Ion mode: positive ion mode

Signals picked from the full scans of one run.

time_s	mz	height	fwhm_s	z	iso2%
1079	131.975	3.9e1	6	-	-
1079	363.794	1.6e2	10	-	-
1080	256.881	7.7e1	5	-	-
1080	404.816	4.9e1	5	-	-
1081	318.799	7.0e1	6	-	-
1081	126.973	4.9e1	13	-	-
1083	318.801	7.4e1	6	-	-
1083	276.902	6.2e1	12	-	-
1083	247.873	4.1e1	8	-	-
1084	159.974	1.4e2	13	-	-
1084	256.893	6.7e1	6	-	-
1084	244.879	5.9e1	5	-	-
1084	288.894	5.0e1	6	-	-
1084	453.785	4.2e1	5	-	-
1090	408.794	6.9e1	7	-	-
1091	145.937	4.4e1	4	-	-
1092	263.873	3.6e1	8	-	-
1093	258.891	1.5e2	10	-	-
1096	149.961	5.6e1	9	-	-
1099	115.969	3.9e1	10	-	-
1100	258.887	8.3e1	8	-	-
1102	182.981	8.1e1	10	-	-
1102	145.936	4.3e1	15	-	-
1102	154.975	3.7e1	11	-	-
1105	117.942	3.6e1	10	-	-
1111	246.866	6.0e1	10	-	-
1111	117.939	5.2e1	15	-	-
1112	258.889	5.4e1	14	-	-
1113	246.871	5.3e1	15	-	-
1114	143.964	6.6e1	5	-	-
1117	145.938	5.0e1	7	-	-
1118	186.963	4.6e1	7	-	-
1122	128.956	6.2e1	18	-	-
1123	145.937	5.0e1	8	-	-
1124	186.961	3.7e1	3	-	-
1132	142.968	3.9e1	9	-	-
1135	163.946	3.9e1	18	-	-
1144	186.965	3.9e1	24	-	-
1149	145.936	6.2e1	26	-	-
1167	186.964	3.9e1	15	-	-
